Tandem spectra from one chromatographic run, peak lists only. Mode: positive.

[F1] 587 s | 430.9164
[79.003,25] [90.976,34] [158.964,100]
[165.088,41] [193.084,27] [202.068,21]
[226.953,47] [250.958,27] [297.275,27]
[311.295,24] [312.289,27] [313.305,25]
[361.118,24] [369.133,27] [387.206,36]
[428.337,21] [429.280,36] [429.324,28]

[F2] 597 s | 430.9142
[90.977,30] [125.015,24] [158.826,41]
[158.962,100] [158.989,49] [175.102,28]
[191.104,31] [226.950,53] [227.961,33]
[228.225,24] [311.299,36] [312.303,27]
[360.223,32] [376.252,25] [387.245,26]
[395.054,40] [411.356,32] [429.321,34]

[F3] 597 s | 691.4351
[115.089,16] [155.007,16] [157.126,14]
[184.069,31] [213.164,15] [226.946,25]
[247.091,13] [266.189,14] [276.146,15]
[276.182,13] [328.172,13] [335.105,13]
[364.254,17] [631.410,100] [632.408,28]
[647.907,14] [689.433,19] [691.432,17]

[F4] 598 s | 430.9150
[119.087,33] [132.093,26] [157.995,40]
[158.966,100] [193.103,38] [226.950,79]
[235.164,43] [256.273,34] [299.116,30]
[311.284,28] [312.296,32] [349.213,39]
[373.206,38] [375.328,29] [383.139,31]
[415.347,35] [416.227,30] [429.331,44]

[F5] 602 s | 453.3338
[49.046,12] [138.862,12] [184.979,10]
[187.035,100] [188.035,21] [189.042,13]
[205.045,11] [206.046,11] [207.109,15]
[209.086,14] [356.290,11] [373.225,10]
[413.258,9] [422.340,20] [423.342,18]
[424.349,9] [451.243,10] [451.348,12]

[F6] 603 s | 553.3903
[121.101,14] [185.081,16] [225.066,18]
[256.260,13] [266.988,14] [270.289,22]
[281.106,15] [294.310,15] [297.293,13]
[313.178,100] [313.784,15] [314.189,27]
[337.234,13] [389.201,13] [550.396,19]
[550.623,21] [551.635,17] [553.389,32]

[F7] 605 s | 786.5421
[146.978,19] [184.072,100] [207.123,13]
[226.955,16] [243.937,17] [266.277,13]
[362.919,13] [379.282,13] [600.511,16]
[649.550,12] [727.464,23] [728.465,30]
[729.475,14] [731.501,16] [783.507,17]
[783.596,15] [784.563,14] [786.544,53]

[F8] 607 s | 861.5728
[132.102,23] [147.013,25] [208.951,21]
[211.960,24] [226.954,40] [235.161,21]
[265.965,21] [270.981,24] [342.224,29]
[448.205,21] [469.192,20] [498.302,23]
[791.854,23] [792.572,23] [857.530,21]
[858.646,21] [859.257,21] [861.569,100]

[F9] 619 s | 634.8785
[135.003,8] [139.075,7] [151.036,8]
[158.964,12] [206.186,7] [225.070,18]
[226.952,100] [284.256,8] [295.023,8]
[311.302,8] [330.880,8] [338.341,9]
[369.286,7] [430.901,10] [448.303,7]
[492.375,8] [570.524,7] [631.481,11]

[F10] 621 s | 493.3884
[158.966,8] [223.124,7] [224.130,9]
[236.129,7] [265.090,7] [269.138,44]
[270.143,8] [271.213,7] [381.261,100]
[382.265,33] [383.263,7] [384.265,7]
[405.343,8] [435.297,7] [437.345,6]
[468.822,10] [491.274,8] [493.382,69]

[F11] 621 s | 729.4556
[119.086,8] [131.087,7] [184.073,20]
[185.127,8] [502.868,8] [564.552,7]
[601.513,8] [658.510,8] [661.465,100]
[661.537,8] [662.468,32] [663.464,8]
[665.445,11] [669.472,11] [685.434,11]
[727.504,8] [727.602,9] [727.651,13]

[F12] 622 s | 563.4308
[95.089,10] [125.057,8] [139.148,8]
[158.963,31] [226.951,100] [283.269,9]
[284.293,11] [310.919,8] [311.296,8]
[312.328,18] [317.207,8] [477.296,8]
[560.344,8] [561.350,9] [561.362,11]
[561.410,10] [561.495,13] [563.427,56]

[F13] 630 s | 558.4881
[158.963,21] [165.091,14] [189.132,15]
[197.081,19] [226.951,27] [237.187,17]
[277.171,14] [298.920,23] [299.182,14]
[305.244,28] [354.257,21] [424.239,20]
[501.448,17] [555.468,34] [555.881,15]
[556.359,16] [556.899,18] [558.483,100]

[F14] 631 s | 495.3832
[55.963,20] [158.965,100] [161.108,18]
[173.129,30] [189.165,18] [197.073,27]
[209.124,22] [212.227,20] [226.949,73]
[239.138,24] [262.184,19] [293.103,19]
[295.098,20] [351.316,22] [387.147,21]
[459.302,27] [493.250,19] [493.300,27]

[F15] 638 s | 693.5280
[149.133,28] [159.117,27] [184.070,25]
[195.123,35] [197.078,31] [216.921,26]
[226.951,47] [240.131,32] [244.945,30]
[291.223,26] [427.918,27] [435.215,26]
[495.337,26] [633.524,26] [635.427,25]
[653.468,28] [661.608,26] [693.521,100]

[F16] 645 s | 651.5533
[107.086,8] [197.145,8] [202.167,10]
[215.140,9] [227.967,9] [237.157,7]
[265.220,10] [334.265,7] [352.261,9]
[359.253,10] [397.334,13] [409.768,10]
[441.131,8] [584.498,30] [585.494,11]
[588.530,7] [648.603,11] [651.552,100]

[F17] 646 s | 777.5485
[179.147,15] [184.073,59] [185.078,14]
[206.129,14] [267.089,21] [283.245,13]
[313.334,17] [387.305,21] [405.305,21]
[467.411,18] [485.269,15] [519.117,17]
[641.550,16] [717.525,14] [734.501,13]
[775.529,35] [775.929,15] [777.551,100]

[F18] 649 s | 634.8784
[123.040,9] [123.121,10] [135.964,9]
[158.962,9] [159.971,8] [210.247,7]
[226.952,100] [227.025,8] [256.257,8]
[294.930,7] [299.127,8] [303.224,10]
[322.172,8] [362.936,18] [391.209,8]
[631.328,9] [631.537,9] [632.596,12]

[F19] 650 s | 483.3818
[193.134,22] [201.207,31] [233.089,15]
[251.091,25] [329.244,36] [337.195,32]
[350.204,39] [354.201,47] [377.852,42]
[415.283,33] [419.281,25] [438.339,19]
[452.368,36] [453.370,100] [454.376,19]
[455.381,14] [464.445,25] [481.247,81]

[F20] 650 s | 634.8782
[48.995,12] [90.078,14] [144.860,11]
[158.963,30] [226.950,100] [227.956,23]
[328.324,15] [362.929,30] [364.931,11]
[372.236,12] [417.430,11] [526.005,13]
[531.480,12] [539.525,11] [564.289,12]
[571.503,13] [631.444,16] [631.494,11]

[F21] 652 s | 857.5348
[158.964,23] [256.299,25] [362.920,25]
[381.914,30] [419.285,26] [446.276,23]
[500.361,23] [677.527,25] [770.553,24]
[786.585,27] [789.554,100] [790.552,41]
[791.553,38] [792.565,24] [801.484,34]
[824.576,29] [853.661,32] [855.600,24]

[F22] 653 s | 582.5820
[194.191,27] [226.950,39] [259.252,24]
[265.211,22] [297.278,64] [298.308,31]
[311.292,100] [312.327,34] [314.342,23]
[319.149,22] [328.353,22] [519.344,22]
[546.147,22] [551.557,35] [564.586,35]
[579.353,22] [579.550,23] [582.584,84]

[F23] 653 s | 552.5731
[119.085,18] [120.077,16] [167.029,21]
[209.138,21] [217.064,18] [268.300,100]
[269.300,26] [279.099,19] [286.308,16]
[296.275,16] [296.337,17] [311.292,31]
[381.250,17] [414.274,19] [520.580,17]
[521.546,24] [550.626,21] [552.577,40]

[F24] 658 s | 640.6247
[107.049,9] [132.982,9] [207.133,8]
[226.954,9] [279.119,8] [283.261,10]
[284.303,12] [285.163,9] [311.291,15]
[312.308,13] [347.169,8] [356.348,18]
[357.356,14] [569.308,10] [588.874,9]
[594.481,9] [638.600,16] [640.623,100]

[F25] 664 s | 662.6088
[137.119,16] [181.085,11] [226.950,15]
[249.212,12] [305.056,11] [305.212,13]
[323.047,13] [342.935,13] [356.346,28]
[362.927,14] [371.261,13] [434.891,13]
[514.392,14] [564.539,11] [598.519,33]
[660.467,21] [660.601,11] [662.607,100]

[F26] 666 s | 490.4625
[158.972,20] [216.921,23] [218.920,22]
[226.953,18] [231.074,22] [257.156,17]
[260.134,25] [261.177,19] [277.145,23]
[301.150,19] [303.158,16] [319.228,18]
[330.197,22] [421.235,29] [471.928,20]
[473.273,19] [488.407,18] [490.457,100]

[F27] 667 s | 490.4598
[158.964,14] [164.001,14] [194.063,11]
[216.924,12] [242.941,11] [256.107,11]
[295.085,9] [321.148,10] [353.127,10]
[379.194,9] [387.340,11] [429.289,10]
[430.270,9] [432.244,10] [484.270,13]
[487.335,10] [487.436,11] [490.460,100]

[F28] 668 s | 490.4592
[158.964,13] [163.073,13] [192.076,14]
[193.111,13] [218.920,14] [225.108,16]
[230.919,12] [298.913,15] [335.214,16]
[380.884,19] [403.223,13] [425.161,14]
[460.142,18] [471.345,17] [487.361,15]
[487.414,13] [488.371,24] [490.456,100]

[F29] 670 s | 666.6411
[226.951,41] [251.134,17] [304.170,18]
[351.238,21] [356.075,20] [357.359,23]
[376.889,17] [467.247,17] [495.265,22]
[551.324,66] [552.325,20] [553.331,19]
[608.393,29] [663.430,21] [663.611,43]
[664.598,25] [664.637,18] [666.640,100]

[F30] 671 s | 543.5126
[98.001,29] [117.049,31] [158.967,38]
[193.117,41] [200.947,35] [226.950,41]
[247.128,33] [256.259,62] [276.169,46]
[283.268,45] [284.259,32] [285.303,63]
[350.829,32] [485.405,30] [502.217,35]
[540.535,62] [540.851,41] [543.518,100]

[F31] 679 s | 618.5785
[95.087,16] [104.993,16] [207.072,12]
[219.173,13] [226.953,14] [284.301,12]
[285.952,12] [311.294,56] [312.325,76]
[313.325,34] [338.340,100] [474.464,14]
[489.678,14] [549.446,12] [557.453,17]
[586.395,14] [609.854,12] [618.577,59]

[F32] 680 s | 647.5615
[106.949,26] [144.054,31] [184.066,31]
[189.163,27] [226.954,40] [242.932,33]
[249.250,32] [269.866,27] [283.238,27]
[338.335,31] [362.264,31] [363.283,33]
[434.879,31] [463.224,30] [503.381,39]
[644.338,29] [644.476,34] [647.556,100]

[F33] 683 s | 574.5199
[142.042,24] [215.117,24] [234.113,27]
[260.326,26] [302.231,22] [355.212,22]
[371.171,32] [373.145,20] [373.203,25]
[407.231,23] [492.291,24] [503.430,24]
[504.734,32] [505.293,24] [515.236,26]
[553.824,31] [572.439,22] [574.518,100]

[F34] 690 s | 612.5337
[134.069,16] [135.002,17] [216.921,19]
[248.099,18] [270.975,17] [279.192,17]
[283.256,17] [284.287,30] [288.183,16]
[294.941,21] [296.124,15] [311.305,21]
[363.317,15] [513.422,16] [579.528,15]
[609.348,27] [610.341,18] [612.530,100]

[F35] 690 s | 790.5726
[137.059,27] [146.028,22] [184.073,56]
[185.073,23] [195.059,23] [197.064,24]
[226.950,23] [379.911,20] [430.915,20]
[433.353,20] [588.472,20] [627.598,24]
[688.646,21] [731.497,38] [732.500,40]
[733.507,33] [788.556,27] [790.571,100]

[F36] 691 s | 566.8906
[158.965,42] [177.135,8] [202.066,6]
[226.951,100] [227.949,6] [240.298,5]
[269.255,7] [284.266,7] [284.290,14]
[294.933,9] [311.301,7] [312.295,6]
[312.326,11] [312.356,6] [325.157,7]
[564.279,6] [564.426,11] [564.923,16]

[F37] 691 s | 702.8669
[158.963,11] [226.951,100] [227.948,12]
[294.938,24] [323.273,7] [362.927,29]
[379.303,7] [379.919,10] [430.910,11]
[431.918,7] [445.255,8] [487.357,7]
[563.454,7] [564.467,17] [631.543,8]
[633.509,7] [699.647,7] [700.458,13]

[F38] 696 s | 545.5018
[134.998,44] [249.200,37] [254.208,33]
[257.277,28] [294.167,25] [314.825,25]
[335.229,37] [344.126,25] [363.310,34]
[418.894,28] [443.352,25] [458.438,37]
[526.265,33] [543.353,26] [543.447,32]
[543.494,33] [543.538,28] [545.495,100]

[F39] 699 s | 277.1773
[105.071,24] [108.916,38] [140.956,30]
[169.972,29] [206.057,45] [212.016,100]
[214.022,35] [222.015,6] [259.079,19]

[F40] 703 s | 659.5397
[226.953,16] [231.255,16] [281.997,13]
[319.116,13] [369.309,13] [388.966,15]
[412.886,13] [434.207,16] [442.310,13]
[478.262,15] [487.177,15] [589.466,22]
[590.480,14] [656.456,18] [656.537,29]
[656.593,16] [657.527,20] [659.543,100]

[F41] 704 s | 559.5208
[123.117,9] [158.965,10] [218.923,10]
[219.091,9] [224.094,9] [226.953,18]
[228.956,9] [289.160,8] [298.903,9]
[308.155,8] [308.899,10] [361.262,9]
[426.959,10] [499.520,9] [529.308,9]
[532.420,11] [547.393,8] [559.514,100]

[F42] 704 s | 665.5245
[158.961,16] [226.950,100] [227.952,20]
[235.130,21] [305.998,19] [311.292,40]
[319.244,19] [324.862,19] [339.254,17]
[467.359,19] [483.352,19] [498.929,19]
[620.094,24] [662.595,42] [663.471,17]
[663.529,34] [663.614,24] [665.519,53]

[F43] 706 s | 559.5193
[216.922,45] [226.952,55] [240.918,17]
[254.239,20] [262.249,19] [300.915,19]
[311.290,33] [366.891,17] [387.289,23]
[389.233,19] [390.839,17] [431.273,17]
[442.929,25] [463.202,23] [543.420,19]
[557.461,46] [557.513,21] [559.517,100]

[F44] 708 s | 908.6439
[108.947,17] [158.963,20] [226.951,57]
[312.366,17] [353.336,16] [362.925,79]
[407.950,17] [430.914,95] [437.192,25]
[498.896,56] [566.892,18] [596.849,16]
[634.879,27] [770.849,21] [813.566,16]
[840.648,100] [841.659,56] [842.662,45]

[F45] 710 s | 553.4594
[90.973,25] [105.068,19] [123.119,24]
[158.097,23] [158.962,29] [199.113,25]
[209.077,22] [216.920,25] [267.297,19]
[270.286,23] [288.210,27] [349.250,20]
[371.272,22] [472.360,22] [536.576,20]
[537.534,23] [551.634,27] [553.457,100]

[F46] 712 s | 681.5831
[158.961,38] [213.097,32] [226.958,36]
[230.931,33] [239.118,38] [259.922,33]
[275.248,39] [311.295,38] [338.990,40]
[343.137,39] [344.221,32] [474.940,34]
[568.875,32] [614.884,43] [618.549,39]
[645.120,38] [679.480,53] [681.581,100]

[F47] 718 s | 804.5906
[90.976,70] [184.075,91] [219.141,48]
[226.955,93] [227.952,47] [253.193,60]
[294.934,56] [328.089,49] [363.928,46]
[430.908,54] [449.263,46] [475.348,53]
[508.279,49] [634.941,52] [641.579,47]
[658.357,71] [802.562,90] [802.607,100]

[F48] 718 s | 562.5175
[123.115,15] [158.964,38] [159.125,13]
[162.099,16] [170.112,15] [173.129,15]
[195.117,16] [203.178,15] [226.951,88]
[230.164,14] [333.280,20] [369.760,14]
[468.908,18] [520.940,16] [559.465,15]
[560.382,15] [560.503,30] [562.517,100]

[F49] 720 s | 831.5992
[133.104,26] [158.962,27] [171.114,23]
[226.951,33] [235.143,23] [278.206,27]
[362.917,38] [402.098,25] [420.882,36]
[430.915,47] [459.366,37] [466.229,25]
[527.379,23] [566.885,26] [760.532,26]
[766.477,100] [767.474,38] [831.596,54]

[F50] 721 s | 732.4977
[96.954,39] [161.133,36] [164.009,28]
[165.167,33] [226.949,100] [227.955,27]
[319.244,33] [353.306,65] [353.923,27]
[362.926,32] [391.020,33] [564.221,27]
[566.922,33] [671.306,28] [728.658,28]
[729.007,31] [730.577,35] [732.488,69]

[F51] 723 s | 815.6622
[119.087,48] [158.961,43] [195.109,61]
[197.072,48] [226.949,100] [256.266,46]
[270.977,45] [379.914,44] [440.337,48]
[472.965,43] [473.303,46] [498.933,44]
[611.849,58] [676.617,67] [747.549,51]
[767.485,44] [813.542,46] [813.615,51]

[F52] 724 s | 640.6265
[127.072,7] [200.947,9] [206.837,7]
[211.095,8] [226.951,8] [277.112,8]
[309.367,7] [311.291,16] [312.331,24]
[313.330,7] [333.290,10] [356.355,12]
[378.903,7] [455.354,7] [570.090,7]
[622.631,8] [638.544,13] [640.621,100]

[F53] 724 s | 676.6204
[87.044,35] [123.042,34] [200.950,36]
[226.947,41] [229.115,32] [268.958,37]
[300.187,45] [338.971,37] [383.337,30]
[405.259,35] [543.518,40] [557.452,33]
[606.807,37] [611.485,35] [642.400,48]
[664.336,35] [673.513,31] [676.619,100]

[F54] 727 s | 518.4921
[132.991,32] [158.961,57] [205.119,32]
[226.949,54] [232.102,31] [237.108,28]
[307.258,36] [331.303,29] [383.138,22]
[418.301,25] [427.744,24] [434.894,22]
[448.252,24] [459.348,23] [515.312,23]
[515.402,22] [516.451,24] [518.489,100]

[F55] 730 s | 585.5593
[61.939,25] [158.969,39] [175.034,26]
[226.949,58] [242.929,28] [265.113,31]
[285.199,29] [287.201,24] [305.191,25]
[341.319,26] [379.101,25] [407.203,29]
[518.523,29] [519.482,27] [523.503,27]
[525.745,26] [582.831,26] [585.558,100]

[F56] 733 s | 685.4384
[120.968,16] [219.208,14] [226.951,43]
[273.202,20] [277.069,16] [292.075,17]
[311.255,44] [325.274,25] [356.337,19]
[384.405,15] [420.878,14] [471.815,19]
[570.802,15] [654.947,14] [681.777,15]
[683.430,22] [683.601,37] [685.436,100]

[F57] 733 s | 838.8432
[109.098,14] [147.109,8] [158.964,10]
[226.950,69] [227.956,11] [294.937,13]
[301.221,8] [362.923,58] [409.233,10]
[430.914,100] [431.926,11] [467.801,8]
[498.903,16] [498.994,8] [499.908,8]
[566.890,24] [767.487,11] [768.463,8]

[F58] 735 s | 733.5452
[146.004,25] [158.967,24] [226.950,100]
[235.132,26] [294.941,24] [351.261,27]
[362.925,71] [425.940,27] [430.920,81]
[463.343,25] [562.819,28] [566.889,42]
[662.587,29] [664.605,37] [730.553,33]
[730.595,32] [730.990,28] [733.539,79]

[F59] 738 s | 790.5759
[184.074,48] [185.146,20] [221.115,20]
[226.949,43] [243.941,23] [311.926,18]
[362.922,23] [378.922,20] [385.892,18]
[406.950,16] [430.903,16] [431.921,16]
[437.191,15] [438.344,17] [585.517,20]
[731.490,49] [732.498,36] [790.573,100]

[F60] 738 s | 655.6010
[158.966,37] [159.971,33] [226.951,66]
[227.954,27] [259.127,24] [269.252,33]
[279.278,31] [338.345,26] [357.032,25]
[362.920,29] [384.916,47] [403.243,25]
[578.914,31] [587.491,28] [589.514,26]
[591.551,26] [653.441,29] [655.599,100]

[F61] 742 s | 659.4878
[80.035,7] [141.045,9] [162.941,7]
[216.917,8] [226.950,13] [237.108,7]
[299.261,7] [319.244,7] [335.254,7]
[375.253,8] [590.555,10] [590.655,8]
[591.495,100] [591.636,7] [592.501,33]
[593.502,9] [655.607,9] [656.557,7]

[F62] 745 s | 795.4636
[89.110,11] [90.980,14] [130.157,11]
[133.823,10] [137.105,10] [158.965,89]
[165.134,13] [184.078,14] [216.932,13]
[226.952,100] [227.953,19] [229.004,10]
[405.279,12] [438.936,10] [669.509,11]
[791.653,11] [792.605,21] [793.510,10]

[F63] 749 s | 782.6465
[115.087,35] [184.073,100] [209.083,32]
[216.941,33] [218.870,37] [226.946,33]
[242.932,32] [253.070,45] [254.074,34]
[271.095,63] [362.922,49] [404.334,42]
[430.916,92] [485.260,34] [599.539,38]
[655.452,32] [714.561,52] [780.728,32]

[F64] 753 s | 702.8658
[158.963,11] [184.073,5] [185.073,7]
[186.122,4] [202.031,5] [202.085,5]
[226.951,100] [227.949,5] [294.938,18]
[295.935,11] [337.687,6] [362.925,40]
[363.932,8] [430.920,8] [662.809,5]
[699.417,4] [700.488,5] [700.985,5]

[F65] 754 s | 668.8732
[75.976,36] [113.073,27] [114.873,27]
[226.952,100] [259.914,28] [347.180,34]
[362.928,51] [373.226,31] [419.997,31]
[430.910,83] [431.909,29] [532.472,37]
[538.818,30] [566.881,59] [665.554,41]
[666.646,65] [667.026,29] [667.303,28]

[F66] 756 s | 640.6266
[226.951,23] [232.903,13] [283.264,16]
[284.269,18] [308.337,10] [312.324,10]
[313.330,11] [325.056,13] [342.276,10]
[362.934,13] [366.901,14] [379.031,10]
[379.914,12] [439.149,12] [444.378,11]
[507.307,10] [552.285,10] [640.623,100]

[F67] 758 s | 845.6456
[174.945,27] [201.162,29] [226.952,100]
[226.986,32] [256.292,27] [298.962,29]
[344.934,31] [357.251,32] [362.961,30]
[413.287,32] [512.945,32] [515.891,32]
[536.282,29] [567.382,33] [779.574,27]
[842.047,31] [843.667,32] [845.650,62]

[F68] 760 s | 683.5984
[146.981,5] [158.967,8] [181.082,5]
[216.926,7] [226.948,6] [311.259,5]
[357.209,5] [467.815,6] [489.061,6]
[494.407,5] [551.321,6] [551.333,5]
[553.342,5] [588.805,5] [600.503,6]
[681.406,6] [681.516,8] [683.595,100]

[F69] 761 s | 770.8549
[98.875,5] [139.096,6] [158.965,12]
[184.071,24] [185.072,8] [226.951,100]
[227.040,7] [243.946,5] [294.936,26]
[296.987,6] [362.926,68] [430.912,41]
[634.555,6] [702.414,6] [739.522,6]
[767.466,8] [767.551,6] [768.590,7]

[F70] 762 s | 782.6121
[88.095,19] [129.084,20] [184.072,100]
[185.076,23] [208.003,28] [226.950,25]
[227.121,18] [227.955,19] [235.237,18]
[242.927,20] [313.270,23] [372.949,24]
[378.900,19] [467.312,19] [508.154,18]
[714.553,33] [723.472,29] [779.519,36]

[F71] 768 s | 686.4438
[118.132,33] [158.964,23] [184.073,25]
[226.953,69] [279.261,23] [293.283,23]
[312.264,28] [313.344,24] [325.269,37]
[346.239,25] [413.820,27] [617.504,27]
[617.558,23] [626.529,28] [629.355,36]
[683.014,24] [683.595,100] [686.434,54]

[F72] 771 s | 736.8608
[90.974,45] [226.952,100] [294.946,48]
[314.997,47] [362.930,88] [363.922,50]
[420.886,42] [430.912,67] [431.917,69]
[465.224,70] [468.060,42] [498.899,58]
[499.906,42] [566.896,53] [598.526,47]
[599.537,42] [601.230,50] [702.861,71]

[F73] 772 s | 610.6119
[158.969,31] [179.067,36] [200.953,39]
[226.949,35] [263.122,35] [268.971,32]
[270.982,64] [283.264,33] [311.287,40]
[360.294,32] [362.921,33] [473.225,38]
[515.894,43] [547.346,33] [575.364,37]
[577.886,42] [608.391,34] [610.611,100]

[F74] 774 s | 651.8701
[100.129,46] [132.989,60] [157.102,48]
[226.947,100] [243.052,57] [311.937,48]
[353.078,40] [353.247,63] [365.246,54]
[397.231,41] [409.156,43] [430.905,97]
[624.847,45] [626.544,45] [638.603,63]
[648.443,43] [648.924,43] [649.421,53]

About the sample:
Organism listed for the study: Bryozoan and Tunicates
Acquired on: maXis
Preparation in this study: Invertebrate extracts analysed by UPLC-MS/MS on a maXis instrument.
Study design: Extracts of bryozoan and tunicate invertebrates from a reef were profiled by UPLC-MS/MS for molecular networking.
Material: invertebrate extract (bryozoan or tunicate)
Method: UPLC-MS/MS, maXis
Study: Moorea Reef Invertebrate Interactions UPLC MS/MS
Tags: SILAC, Yeast
